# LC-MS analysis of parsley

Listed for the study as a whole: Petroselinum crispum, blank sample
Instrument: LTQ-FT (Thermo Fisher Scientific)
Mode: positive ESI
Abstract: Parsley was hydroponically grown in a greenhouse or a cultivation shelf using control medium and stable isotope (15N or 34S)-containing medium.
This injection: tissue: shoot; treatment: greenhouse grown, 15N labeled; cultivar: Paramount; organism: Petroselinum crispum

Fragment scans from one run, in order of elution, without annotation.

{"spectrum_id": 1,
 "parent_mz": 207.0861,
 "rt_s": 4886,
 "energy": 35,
 "ions": [[68.9833, 7], [89.0186, 18], [110.9463, 6], [128.8559, 30], [133.0701, 39], [144.9982, 23], [146.9157, 22], [148.9807, 5], [151.0676, 88], [165.0376, 5], [176.0797, 14], [177.1144, 18], [178.9910, 14], [189.0082, 100]]}

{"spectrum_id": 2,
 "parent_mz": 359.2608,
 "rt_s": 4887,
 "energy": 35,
 "ions": [[101.9726, 1], [106.0762, 3], [150.9684, 1], [234.7303, 1], [251.2065, 3], [255.2061, 2], [265.1860, 3], [281.3426, 2], [296.3176, 4], [298.2844, 2], [323.2720, 6], [331.0033, 2], [340.4232, 100], [341.3521, 74]]}

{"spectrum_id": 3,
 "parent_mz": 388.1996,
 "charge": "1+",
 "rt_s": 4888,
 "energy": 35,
 "ions": [[137.1499, 34], [172.9338, 19], [181.0510, 23], [226.1305, 15], [307.1745, 16], [324.3477, 25], [327.2503, 15], [339.2479, 15], [341.3689, 48], [352.1567, 19], [353.3187, 23], [369.3317, 24], [370.3019, 100], [371.1000, 96]]}

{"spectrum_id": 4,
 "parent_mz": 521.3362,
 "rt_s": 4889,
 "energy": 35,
 "ions": [[184.9946, 64], [271.2250, 2], [273.2760, 1], [283.2018, 3], [333.3395, 2], [335.3903, 2], [373.1403, 2], [391.1829, 2], [395.1667, 2], [433.4409, 2], [447.2655, 2], [461.2708, 3], [489.4795, 2], [503.3298, 100]]}

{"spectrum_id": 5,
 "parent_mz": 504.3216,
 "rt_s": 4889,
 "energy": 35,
 "ions": [[174.9792, 3], [189.0965, 3], [207.0156, 3], [250.9596, 9], [263.2370, 6], [277.0039, 10], [295.1230, 4], [309.3680, 4], [350.9410, 10], [369.0068, 5], [395.0208, 3], [468.3198, 15], [469.0421, 18], [487.1276, 100]]}

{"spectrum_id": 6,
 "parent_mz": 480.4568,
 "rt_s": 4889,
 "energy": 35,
 "ions": [[287.1288, 19], [296.2079, 15], [338.4212, 21], [350.0377, 19], [362.3764, 23], [391.3169, 100], [423.4297, 26], [428.3854, 18], [434.2754, 20], [444.9350, 16], [457.8781, 27], [462.2530, 89], [463.2178, 47], [465.4905, 18]]}

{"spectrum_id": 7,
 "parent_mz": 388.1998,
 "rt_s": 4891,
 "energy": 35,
 "ions": [[135.0528, 10], [152.0643, 12], [161.9107, 9], [221.2279, 9], [226.1638, 9], [315.3858, 19], [325.2307, 14], [339.3851, 21], [342.2639, 20], [360.3620, 13], [369.2028, 11], [370.3414, 100], [371.2882, 45], [379.0853, 17]]}

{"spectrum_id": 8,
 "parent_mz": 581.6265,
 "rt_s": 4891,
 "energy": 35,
 "ions": [[254.1790, 13], [269.1008, 14], [335.3158, 15], [337.2695, 12], [405.4939, 16], [417.2368, 26], [449.1218, 11], [467.3818, 15], [521.2271, 13], [523.3973, 21], [537.3036, 22], [538.6461, 17], [563.2335, 100], [564.3792, 23]]}

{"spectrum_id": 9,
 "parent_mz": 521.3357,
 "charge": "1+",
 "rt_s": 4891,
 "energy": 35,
 "ions": [[185.0275, 55], [259.0409, 1], [373.1733, 1], [389.4116, 1], [461.3584, 1], [475.0557, 1], [477.3348, 1], [503.3301, 100]]}

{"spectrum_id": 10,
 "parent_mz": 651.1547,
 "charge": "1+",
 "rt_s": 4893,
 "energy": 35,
 "ions": [[271.0120, 100], [313.0831, 2], [403.2367, 2], [433.1747, 5], [475.2102, 2], [501.2057, 1], [518.5599, 3], [519.1782, 52], [565.0165, 5], [632.1459, 1], [633.3892, 3]]}

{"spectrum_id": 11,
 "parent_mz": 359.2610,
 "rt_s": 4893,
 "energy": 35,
 "ions": [[105.9719, 2], [154.9437, 2], [173.0315, 2], [197.1819, 2], [227.2586, 3], [239.9566, 2], [246.9014, 1], [299.0115, 2], [315.2051, 2], [323.1499, 2], [327.3007, 1], [328.0855, 1], [340.3629, 100], [341.3070, 91]]}

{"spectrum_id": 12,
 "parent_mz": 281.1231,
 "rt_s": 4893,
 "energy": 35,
 "ions": [[95.0321, 7], [123.0042, 9], [165.0210, 11], [189.1458, 52], [197.1678, 8], [223.1345, 17], [225.1526, 13], [235.0999, 16], [237.1052, 11], [239.1944, 16], [245.1058, 31], [253.1980, 15], [263.2483, 100], [265.1090, 31]]}

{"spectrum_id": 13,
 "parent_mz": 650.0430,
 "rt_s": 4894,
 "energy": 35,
 "ions": [[271.1395, 70], [308.2651, 25], [354.2235, 25], [387.1085, 42], [445.3928, 28], [489.0898, 23], [527.0384, 25], [536.9789, 26], [593.2251, 36], [605.4402, 48], [617.4736, 32], [621.6961, 25], [631.2844, 61], [632.3643, 100]]}

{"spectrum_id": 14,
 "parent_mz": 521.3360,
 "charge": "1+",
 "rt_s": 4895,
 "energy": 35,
 "ions": [[185.0631, 27], [186.1355, 5], [504.3140, 100]]}

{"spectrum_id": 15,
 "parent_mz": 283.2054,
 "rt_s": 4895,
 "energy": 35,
 "ions": [[135.0686, 11], [149.0779, 10], [159.0433, 8], [173.1195, 11], [191.1107, 9], [195.1452, 11], [209.1653, 9], [223.1305, 10], [225.2253, 16], [237.0167, 28], [239.1731, 13], [247.2172, 18], [255.2409, 15], [265.2638, 100]]}

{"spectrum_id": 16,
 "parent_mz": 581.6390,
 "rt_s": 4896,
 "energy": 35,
 "ions": [[323.1587, 10], [335.2486, 11], [391.1893, 15], [409.1659, 10], [419.2769, 9], [425.2609, 9], [435.3483, 13], [454.0329, 12], [493.4282, 18], [521.2188, 17], [544.2285, 9], [545.3300, 18], [563.3324, 100], [564.4752, 15]]}

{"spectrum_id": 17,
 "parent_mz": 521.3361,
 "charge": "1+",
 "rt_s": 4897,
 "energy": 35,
 "ions": [[185.0856, 27], [186.0963, 6], [504.3139, 100]]}

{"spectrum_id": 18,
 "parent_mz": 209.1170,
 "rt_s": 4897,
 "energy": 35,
 "ions": [[121.0006, 1], [149.0209, 2], [167.1762, 2], [168.0856, 35], [177.0483, 7], [178.0663, 1], [181.0265, 12], [191.1642, 2], [194.0147, 100]]}

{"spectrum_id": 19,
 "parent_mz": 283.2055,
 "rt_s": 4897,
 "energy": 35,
 "ions": [[109.0553, 6], [135.0458, 12], [145.1565, 8], [149.0179, 15], [159.0951, 6], [173.0640, 11], [191.1257, 12], [209.1018, 9], [223.0063, 7], [237.1060, 14], [241.2883, 6], [247.2501, 11], [255.1716, 16], [265.1327, 100]]}

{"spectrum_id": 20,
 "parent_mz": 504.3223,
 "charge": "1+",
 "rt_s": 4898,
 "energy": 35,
 "ions": [[250.9933, 7], [277.1062, 5], [336.9215, 2], [350.9357, 5], [360.9859, 2], [390.2501, 3], [394.8923, 4], [417.1576, 2], [426.8652, 3], [455.2661, 3], [468.4889, 19], [469.1726, 11], [485.5678, 3], [487.2050, 100]]}

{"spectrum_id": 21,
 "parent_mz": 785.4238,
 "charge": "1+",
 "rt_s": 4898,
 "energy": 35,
 "ions": [[589.1246, 1], [605.2999, 16], [623.3521, 100], [767.2173, 2]]}

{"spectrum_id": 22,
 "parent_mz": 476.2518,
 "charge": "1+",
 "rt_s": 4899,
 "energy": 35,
 "ions": [[271.1096, 56], [272.1351, 100], [276.3043, 9], [277.3016, 20], [297.2936, 12], [351.1447, 38], [363.2679, 9], [369.1025, 57], [402.0823, 11], [413.3265, 17], [427.1772, 14], [440.8393, 20], [459.4454, 26], [466.7440, 12]]}

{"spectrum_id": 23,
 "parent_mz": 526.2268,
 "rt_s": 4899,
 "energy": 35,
 "ions": [[395.2966, 22], [396.2082, 29], [415.3351, 20], [438.1520, 17], [440.3254, 27], [452.2259, 23], [463.3083, 20], [466.3345, 25], [470.8122, 17], [498.3163, 24], [499.5565, 22], [507.3227, 41], [508.3234, 100], [509.2936, 27]]}

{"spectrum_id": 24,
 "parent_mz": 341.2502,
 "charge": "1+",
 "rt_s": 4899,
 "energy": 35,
 "ions": [[123.0638, 2], [137.0738, 1], [205.1263, 4], [247.1992, 3], [296.7541, 1], [301.2542, 2], [307.1599, 6], [325.1780, 100], [326.1691, 1]]}

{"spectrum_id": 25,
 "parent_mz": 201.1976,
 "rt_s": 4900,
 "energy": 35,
 "ions": [[69.0296, 4], [70.9639, 4], [75.0238, 6], [89.0246, 13], [95.0058, 10], [100.9906, 10], [115.0122, 4], [131.0413, 100], [137.1616, 2], [145.0555, 22], [159.1541, 6], [171.0964, 9], [173.1439, 3], [183.0954, 12]]}

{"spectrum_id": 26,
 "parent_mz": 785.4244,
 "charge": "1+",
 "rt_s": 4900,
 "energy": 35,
 "ions": [[391.3157, 1], [605.3121, 17], [623.4075, 100], [767.3264, 2]]}

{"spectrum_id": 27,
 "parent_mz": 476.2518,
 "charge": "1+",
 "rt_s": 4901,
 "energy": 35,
 "ions": [[213.0485, 5], [227.1685, 9], [271.0550, 62], [272.1723, 100], [277.2218, 18], [298.0949, 4], [351.0027, 36], [362.4226, 4], [368.7699, 51], [388.4207, 23], [417.2648, 6], [441.2438, 4], [457.3055, 7], [458.8214, 67]]}

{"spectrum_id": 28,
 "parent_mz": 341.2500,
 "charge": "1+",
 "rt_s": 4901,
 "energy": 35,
 "ions": [[109.0935, 1], [122.8865, 1], [184.8195, 1], [205.1268, 5], [307.2544, 5], [325.1782, 100]]}

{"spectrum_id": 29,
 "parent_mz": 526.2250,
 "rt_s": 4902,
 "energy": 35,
 "ions": [[352.7600, 25], [360.4286, 17], [364.2849, 21], [368.4034, 30], [392.3185, 18], [443.1757, 16], [448.3578, 22], [451.4846, 17], [468.4322, 15], [489.3191, 22], [490.4199, 24], [507.2216, 31], [508.3568, 100], [509.4207, 46]]}

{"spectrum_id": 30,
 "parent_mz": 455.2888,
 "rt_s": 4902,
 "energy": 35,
 "ions": [[198.7728, 1], [227.9746, 1], [251.2011, 2], [267.0472, 2], [311.3179, 2], [313.3083, 100], [317.2492, 1], [329.1563, 1], [344.7798, 1], [381.1667, 1], [395.1406, 1], [409.1530, 1], [437.3133, 15], [446.1826, 2]]}

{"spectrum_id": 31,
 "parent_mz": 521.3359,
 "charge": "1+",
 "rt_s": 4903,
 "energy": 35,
 "ions": [[185.0009, 25], [186.0744, 9], [187.0508, 8], [323.1555, 1], [419.2691, 2], [465.2316, 1], [503.3431, 4], [504.8542, 34], [505.5377, 100]]}

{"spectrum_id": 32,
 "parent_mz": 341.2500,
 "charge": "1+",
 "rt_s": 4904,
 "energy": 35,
 "ions": [[109.1069, 2], [121.0887, 3], [135.0628, 3], [146.9919, 2], [149.1369, 2], [163.1378, 1], [175.0997, 2], [217.2008, 3], [243.1071, 2], [245.2297, 1], [247.1743, 6], [305.1073, 2], [313.2628, 2], [323.2779, 100]]}

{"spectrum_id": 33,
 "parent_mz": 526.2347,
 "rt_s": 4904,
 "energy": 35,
 "ions": [[187.1612, 49], [216.9217, 50], [288.2121, 44], [327.2881, 63], [344.3895, 96], [360.1801, 90], [411.6749, 71], [464.0050, 52], [467.1981, 66], [476.7256, 45], [482.4385, 64], [491.2551, 58], [507.5115, 100], [509.4301, 54]]}

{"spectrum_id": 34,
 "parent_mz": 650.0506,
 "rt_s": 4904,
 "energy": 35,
 "ions": [[199.1716, 10], [270.9406, 10], [277.0815, 14], [301.2642, 11], [485.4248, 24], [535.3692, 11], [549.4564, 12], [590.5732, 12], [591.2021, 12], [591.9504, 22], [616.7614, 16], [617.4319, 12], [631.3825, 100], [632.5032, 22]]}

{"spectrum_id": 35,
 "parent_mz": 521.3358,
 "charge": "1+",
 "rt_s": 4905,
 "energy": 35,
 "ions": [[185.0497, 22], [186.0457, 9], [187.0739, 8], [503.3954, 3], [504.5328, 22], [505.3983, 100]]}

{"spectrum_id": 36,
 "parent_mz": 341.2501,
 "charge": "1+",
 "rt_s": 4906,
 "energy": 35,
 "ions": [[106.9963, 2], [109.1106, 2], [121.0418, 4], [135.0980, 4], [147.0324, 3], [149.0240, 3], [161.0914, 2], [217.1767, 2], [245.1197, 2], [247.2158, 5], [295.2230, 2], [299.1747, 2], [305.3286, 2], [323.2053, 100]]}

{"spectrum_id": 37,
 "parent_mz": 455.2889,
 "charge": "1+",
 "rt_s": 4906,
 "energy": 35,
 "ions": [[181.0726, 2], [198.9693, 3], [281.0086, 2], [285.1423, 2], [289.1917, 3], [313.2979, 100], [314.0067, 3], [339.1963, 3], [355.4196, 2], [367.1274, 3], [381.4397, 3], [387.3502, 3], [395.0919, 3], [437.2538, 14]]}

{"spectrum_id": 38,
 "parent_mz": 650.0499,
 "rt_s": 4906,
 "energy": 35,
 "ions": [[233.1298, 39], [255.0879, 27], [271.1943, 78], [277.0120, 38], [293.1550, 29], [321.2420, 28], [353.3721, 66], [389.1472, 25], [406.7941, 72], [493.5098, 37], [519.2725, 44], [561.3650, 26], [631.3018, 72], [632.3264, 100]]}

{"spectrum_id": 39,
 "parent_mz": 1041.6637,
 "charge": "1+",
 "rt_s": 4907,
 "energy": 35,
 "ions": [[503.3009, 33], [521.3114, 100], [521.9451, 2], [535.2646, 7], [607.4485, 1], [625.3373, 10], [763.1342, 1], [815.1089, 1], [981.8085, 2]]}

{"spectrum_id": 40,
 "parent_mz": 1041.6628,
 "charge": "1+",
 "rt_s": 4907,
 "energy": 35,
 "ions": [[443.2069, 4], [503.3205, 37], [520.8228, 13], [521.4453, 100], [522.6439, 1], [535.4039, 5], [625.2383, 13], [981.7031, 2], [1023.1431, 1]]}

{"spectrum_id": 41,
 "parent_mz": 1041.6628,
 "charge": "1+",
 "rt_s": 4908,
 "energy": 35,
 "ions": [[313.1545, 2], [503.2960, 26], [504.4579, 21], [521.5422, 100], [522.4849, 77], [535.4496, 12], [536.4307, 3], [625.2543, 10], [626.2816, 7], [645.4357, 5], [764.7435, 1], [961.9175, 2], [982.5671, 4], [1024.5232, 7]]}

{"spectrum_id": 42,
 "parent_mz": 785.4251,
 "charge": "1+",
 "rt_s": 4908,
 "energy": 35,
 "ions": [[605.2589, 3], [606.3824, 19], [623.3314, 19], [624.3387, 100], [750.4316, 1], [768.3458, 3]]}

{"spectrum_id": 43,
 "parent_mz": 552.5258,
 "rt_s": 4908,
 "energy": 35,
 "ions": [[301.2359, 22], [347.1182, 18], [362.2414, 13], [371.0338, 16], [399.0863, 15], [400.2724, 20], [449.2712, 15], [465.5159, 20], [468.9022, 21], [471.9367, 16], [492.9559, 33], [495.4213, 16], [534.3516, 73], [535.1456, 100]]}

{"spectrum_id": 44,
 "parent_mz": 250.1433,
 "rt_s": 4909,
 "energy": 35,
 "ions": [[152.1783, 13], [166.0308, 24], [173.0348, 35], [174.0096, 50], [179.9983, 23], [185.0716, 12], [186.1700, 14], [191.2222, 10], [204.2152, 50], [208.9351, 16], [211.8211, 12], [221.0984, 25], [232.2534, 100], [235.2401, 18]]}

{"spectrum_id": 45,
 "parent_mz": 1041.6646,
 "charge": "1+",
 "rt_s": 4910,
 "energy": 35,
 "ions": [[503.3595, 35], [504.3552, 34], [521.2875, 100], [522.3616, 87], [535.4913, 4], [536.4877, 9], [625.2847, 6], [626.3899, 3], [795.6691, 2], [878.4653, 1], [981.8433, 2], [982.8892, 2], [997.9548, 1], [1023.7322, 1]]}

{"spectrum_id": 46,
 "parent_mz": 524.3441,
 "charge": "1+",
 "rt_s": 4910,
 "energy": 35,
 "ions": [[146.9179, 1], [185.1629, 14], [186.1578, 6], [187.0840, 9], [188.0563, 4], [312.3508, 1], [358.2988, 1], [394.4473, 1], [396.1611, 1], [419.1512, 1], [504.4460, 6], [506.3255, 100], [507.3586, 2], [508.3018, 2]]}

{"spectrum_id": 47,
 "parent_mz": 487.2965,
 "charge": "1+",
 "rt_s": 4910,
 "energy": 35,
 "ions": [[205.0863, 1], [215.8884, 1], [267.1837, 1], [289.1423, 1], [290.1842, 2], [315.3015, 2], [341.2352, 2], [353.3643, 4], [357.3784, 2], [375.2211, 30], [395.1564, 1], [407.3207, 2], [431.2625, 100], [451.1978, 2]]}

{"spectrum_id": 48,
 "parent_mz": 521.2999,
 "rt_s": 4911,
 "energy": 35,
 "ions": [[185.0203, 27], [503.3399, 100]]}

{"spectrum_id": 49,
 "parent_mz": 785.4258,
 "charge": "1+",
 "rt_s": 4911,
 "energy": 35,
 "ions": [[605.2159, 3], [606.4489, 18], [623.4284, 22], [624.4379, 100], [768.5491, 2]]}

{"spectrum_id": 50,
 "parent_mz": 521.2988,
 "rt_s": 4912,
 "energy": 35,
 "ions": [[184.9765, 32], [502.4158, 3], [503.3713, 100]]}

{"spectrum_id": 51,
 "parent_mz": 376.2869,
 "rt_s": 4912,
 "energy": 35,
 "ions": [[163.1195, 10], [213.0458, 8], [218.9337, 7], [226.2440, 7], [263.1477, 22], [287.8401, 13], [308.1559, 16], [319.0635, 14], [320.2160, 100], [331.3425, 17], [334.3369, 8], [340.2268, 12], [358.1867, 64], [358.9899, 20]]}

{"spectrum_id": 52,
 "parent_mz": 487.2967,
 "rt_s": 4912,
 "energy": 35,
 "ions": [[207.1613, 2], [293.1083, 3], [329.1256, 3], [355.1701, 2], [357.1848, 3], [360.3775, 7], [369.4248, 2], [375.2409, 49], [427.3551, 5], [431.1101, 100], [445.3911, 3], [455.3711, 2], [469.6573, 3], [477.6796, 2]]}

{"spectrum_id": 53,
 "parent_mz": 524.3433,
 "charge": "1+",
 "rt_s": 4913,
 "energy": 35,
 "ions": [[185.0958, 11], [186.0963, 3], [187.0885, 11], [261.1220, 2], [336.0408, 1], [352.2040, 1], [466.3167, 1], [504.5287, 9], [506.3182, 100], [514.8474, 2]]}

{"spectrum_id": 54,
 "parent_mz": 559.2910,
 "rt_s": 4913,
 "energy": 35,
 "ions": [[269.1341, 6], [297.1039, 4], [353.0687, 5], [383.0242, 7], [390.7376, 5], [402.4026, 5], [453.3854, 4], [485.4481, 5], [499.2780, 100], [500.4479, 6], [507.3678, 4], [512.9867, 4], [541.3408, 17], [542.5010, 4]]}

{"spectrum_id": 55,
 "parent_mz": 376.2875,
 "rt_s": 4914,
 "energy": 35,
 "ions": [[168.8010, 15], [226.2087, 12], [238.9629, 10], [259.2862, 13], [264.2753, 14], [279.9813, 17], [318.8822, 12], [320.1886, 100], [348.6560, 11], [351.7625, 7], [358.2501, 29], [359.0927, 11], [361.9558, 16], [366.7974, 9]]}

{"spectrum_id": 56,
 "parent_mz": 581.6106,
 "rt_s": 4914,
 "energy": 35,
 "ions": [[287.2411, 51], [295.3441, 43], [351.2800, 34], [396.9500, 60], [399.3710, 50], [417.1787, 39], [421.3577, 44], [450.1804, 44], [477.3382, 33], [507.2321, 62], [521.4467, 90], [562.8311, 87], [563.5439, 100], [578.4946, 38]]}

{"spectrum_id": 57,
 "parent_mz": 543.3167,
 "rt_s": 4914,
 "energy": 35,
 "ions": [[255.2057, 1], [257.2672, 1], [274.9851, 1], [309.2859, 2], [355.1514, 1], [469.3543, 1], [483.3472, 100], [484.1969, 1], [485.4940, 1], [507.4507, 2], [515.5174, 1], [524.5262, 1], [525.3923, 4]]}

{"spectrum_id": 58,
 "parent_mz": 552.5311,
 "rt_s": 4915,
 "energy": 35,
 "ions": [[236.8350, 17], [242.9081, 16], [428.6617, 19], [452.3435, 28], [492.2708, 26], [499.3311, 22], [503.2000, 23], [506.5256, 38], [517.1971, 20], [521.2863, 100], [522.3227, 67], [523.3073, 28], [534.2501, 47], [534.9645, 29]]}

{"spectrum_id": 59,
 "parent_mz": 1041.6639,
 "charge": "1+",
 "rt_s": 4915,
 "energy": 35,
 "ions": [[503.1947, 20], [504.4198, 35], [505.4131, 11], [521.3710, 46], [522.3789, 100], [523.3699, 45], [536.4397, 6], [537.3013, 3], [625.3290, 4], [626.3698, 9], [627.3495, 7], [633.2038, 3], [853.0486, 2], [1025.4199, 3]]}

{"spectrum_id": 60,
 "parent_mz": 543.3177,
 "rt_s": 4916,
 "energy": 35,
 "ions": [[237.1395, 1], [288.7139, 1], [325.2084, 2], [339.2069, 1], [343.4158, 1], [371.2745, 2], [377.1253, 1], [381.1180, 2], [395.3135, 2], [397.0621, 2], [411.2633, 1], [483.2918, 100], [512.2369, 2], [525.1971, 6]]}
